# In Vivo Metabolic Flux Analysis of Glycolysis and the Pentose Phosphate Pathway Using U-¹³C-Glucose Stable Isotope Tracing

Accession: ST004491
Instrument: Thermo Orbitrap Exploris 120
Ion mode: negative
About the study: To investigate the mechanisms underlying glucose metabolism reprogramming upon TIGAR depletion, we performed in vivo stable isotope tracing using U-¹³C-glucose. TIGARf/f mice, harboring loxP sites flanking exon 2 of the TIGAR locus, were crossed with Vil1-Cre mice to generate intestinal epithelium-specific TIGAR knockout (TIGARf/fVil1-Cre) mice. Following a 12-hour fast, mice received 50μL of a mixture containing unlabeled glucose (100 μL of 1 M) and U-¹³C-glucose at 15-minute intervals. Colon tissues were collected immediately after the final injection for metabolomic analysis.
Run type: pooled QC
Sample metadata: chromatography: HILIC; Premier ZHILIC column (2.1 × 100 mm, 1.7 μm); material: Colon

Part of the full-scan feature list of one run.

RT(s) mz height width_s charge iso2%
258 133.0143 9.6e5 5 - -
258 443.0572 9.6e5 2 - -
258 421.0753 3.3e5 2 - -
258 709.1405 2.5e5 4 - -
258 73.0295 1.0e6 4 - -
258 641.0710 7.6e5 2 1 -
258 109.0408 6.5e5 4 - -
258 657.0454 3.5e5 2 - -
258 152.9959 3.2e5 2 - -
258 593.0348 2.6e5 3 - -
258 989.0616 2.2e5 2 - -
259 358.0463 8.5e5 3 - -
259 201.0710 8.5e5 4 - -
259 351.0568 6.8e5 2 - -
259 395.0207 6.5e5 4 - -
259 459.0312 3.4e5 1 - -
259 839.0854 3.2e5 2 - -
259 375.0024 2.8e5 1 - -
259 177.0405 2.4e5 4 - -
259 130.0874 2.3e5 26 - -
259 101.0244 1.9e6 3 - -
259 85.0295 1.9e6 4 - -
259 769.0667 1.4e6 2 1 9
259 785.0408 1.3e6 2 1 14
259 128.0354 1.1e6 5 - -
259 129.0194 1.1e6 15 - -
259 807.0226 1.1e6 2 - -
259 99.0088 7.9e5 3 - -
259 83.0138 6.3e5 3 - -
259 1005.0358 3.3e5 2 - -
259 557.0637 3.3e5 4 - -
259 372.0310 2.8e5 4 - -
259 157.0142 2.3e5 4 - -
259 587.0268 1.8e6 2 1 -
259 389.0127 1.7e6 3 1 -
259 72.9931 1.2e6 4 - -
259 791.0487 9.7e5 2 1 -
259 174.0171 5.1e5 6 - -
259 739.1040 4.8e5 3 - -
259 131.0350 4.4e5 4 - -
259 822.9967 4.4e5 3 - -
259 603.0005 3.2e5 2 - -
259 730.1787 2.3e5 3 - -
259 777.0593 2.2e5 4 - -
259 128.0547 2.2e5 4 - -
260 801.0147 3.8e5 2 - -
260 178.0323 2.9e5 4 - -
260 609.0087 2.1e5 2 - -
260 114.0278 2.0e5 4 - -
260 541.0899 7.8e5 4 - -
260 410.9947 2.4e5 4 - -
260 808.0262 2.0e5 3 - -
260 533.1088 2.9e5 2 - -
260 725.1148 2.1e5 4 - -
261 227.0649 8.7e5 2 - -
261 260.0024 3.4e5 2 - -
261 329.0870 2.7e5 3 1 -
261 249.0468 2.3e5 2 - -
261 447.0607 2.0e5 1 - -
261 203.0205 2.9e5 2 - -
261 290.9450 2.2e5 2 - -
261 228.9934 2.0e5 2 - -
261 226.9964 4.5e5 2 - -
261 257.0779 2.9e5 1 - -
261 134.8947 2.7e5 2 - -
262 173.0092 1.3e6 2 - -
262 227.0649 1.0e6 2 1 -
262 116.9286 6.5e5 2 - -
262 167.0438 3.0e5 4 - -
262 230.0394 1.2e6 2 1 -
262 89.0244 9.8e5 1 - -
262 361.0907 7.5e5 2 1 36
262 388.1096 5.0e5 2 1 -
262 118.0510 3.2e5 1 - -
262 142.9986 1.6e6 3 1 -
262 154.9474 2.2e5 3 - -
263 75.0088 8.0e5 2 - -
263 171.0064 6.5e5 1 - -
263 737.2255 3.2e5 2 1 -
263 165.0404 1.0e6 1 - -
263 128.0353 8.0e5 2 - -
263 168.0431 5.6e5 1 - -
263 124.0074 3.1e5 10 - -
263 659.2675 2.8e5 2 - -
263 444.1724 2.4e5 2 1 -
263 852.3042 3.0e5 2 1 -
263 163.0612 2.7e5 2 - -
263 175.0724 2.3e5 3 - -
263 286.1021 2.1e5 3 - -
263 655.2225 8.8e5 5 - -
263 398.1197 8.6e5 5 1 -
263 71.0139 7.9e5 3 - -
263 118.0510 7.8e5 1 - -
263 784.1497 7.5e5 5 1 12
263 176.0281 7.0e5 2 - -
264 912.3252 9.6e5 4 1 -
264 277.1405 7.5e5 3 1 -
264 671.1966 4.3e5 5 1 -
264 1027.4035 3.5e5 4 - -
264 136.0333 2.6e5 4 - -
264 236.0777 2.1e5 2 - -
264 777.2254 3.0e5 3 2 -
264 806.2778 2.8e5 5 - -
264 209.0302 2.1e5 4 - -
264 89.0244 1.4e6 3 1 -
264 428.1091 9.3e5 3 1 -
264 257.0431 7.9e5 3 - -
264 299.1015 7.7e5 3 1 -
264 177.0405 3.8e5 5 - -
264 520.1227 2.2e5 3 2 -
264 375.1537 2.1e5 3 - -
264 168.0431 1.4e6 2 1 -
264 152.9958 1.1e6 3 - -
264 118.0510 1.1e6 2 - -
264 78.9590 9.7e5 3 - -
264 171.0064 9.7e5 3 - -
264 319.0912 8.5e5 5 1 -
264 770.3011 6.1e5 4 - -
264 243.0768 5.4e5 2 - -
264 499.1827 3.3e5 3 - -
264 92.2587 2.9e5 3 - -
264 317.1143 2.8e5 2 - -
264 256.0954 2.5e5 2 - -
264 928.2992 2.3e5 4 - -
264 178.0720 2.2e5 3 - -
264 331.1277 2.2e5 4 - -
264 833.3010 2.0e5 5 - -
265 75.0088 1.3e6 4 - -
265 133.0143 1.1e6 2 - -
265 147.0299 6.8e5 4 - -
265 112.0517 6.5e5 9 - -
265 201.0709 5.2e5 3 - -
265 78.9582 4.1e5 3 - -
265 168.0778 3.4e5 4 - -
265 292.0722 3.4e5 5 - -
265 321.0828 3.2e5 2 - -
265 348.0871 2.6e5 3 - -
265 302.1010 2.5e5 3 - -
265 381.1101 2.3e5 3 - -
265 197.0220 2.2e5 5 - -
265 115.0037 1.9e6 3 - -
265 89.0244 1.7e6 5 - -
265 202.0788 1.4e6 4 - -
265 203.0866 9.1e5 3 - -
265 209.1547 5.5e5 4 1 -
265 114.0197 1.4e6 1 - -
266 191.0197 9.9e5 3 1 -
266 832.3012 5.5e5 4 - -
266 70.0298 2.5e5 3 - -
266 388.1490 1.7e6 3 1 3
266 305.1354 8.6e5 7 1 -
266 114.0197 1.6e6 2 - -
266 95.0251 4.9e5 3 - -
266 645.2518 2.0e5 2 1 -
266 191.0197 7.0e5 1 - -
266 595.2014 2.2e5 2 1 -
267 299.0972 9.7e5 3 1 -
267 189.0128 3.9e5 1 - -
267 245.1143 3.3e5 10 - -
267 102.0561 2.5e5 3 - -
267 285.0817 1.9e6 3 1 -
267 361.1381 1.9e6 3 1 -
267 213.0493 2.7e5 5 - -
267 262.0544 2.2e5 4 - -
267 272.0864 1.3e6 3 1 -
267 147.0299 5.9e5 1 - -
267 187.1088 3.7e5 4 - -
267 230.1146 2.9e5 3 - -
267 114.0197 9.9e5 3 1 -
267 115.0037 8.6e5 8 - -
268 259.0129 3.8e5 3 - -
268 196.0284 2.5e5 1 - -
268 87.0087 6.6e5 2 - -
269 307.0671 1.3e6 2 1 -
269 189.0129 1.2e6 4 - -
269 216.0238 8.2e5 4 1 -
269 134.8947 3.6e5 2 - -
269 186.0384 5.7e5 3 - -
269 446.1515 5.0e5 5 1 -
269 105.0387 2.3e5 2 - -
269 146.9660 2.1e5 2 - -
270 194.9059 7.2e5 3 - -
270 134.8947 3.9e5 2 - -
270 146.9660 2.1e5 2 - -
270 99.0088 9.8e5 5 - -
271 101.0244 9.9e5 4 - -
271 175.0248 1.8e6 2 - -
271 191.0197 1.4e6 4 - -
271 404.1045 6.9e5 3 1 -
271 473.1624 2.7e5 6 - -
271 278.9814 4.4e5 6 - -
271 217.0298 1.9e6 1 - -
271 377.0855 1.0e6 3 1 30
271 341.1088 2.9e5 7 - -
272 125.0244 7.0e5 1 - -
272 199.0013 6.4e5 3 - -
272 281.0044 3.2e5 2 - -
272 408.1623 6.5e5 2 1 -
272 713.2622 2.2e5 3 1 -
272 96.9696 1.5e6 2 - -
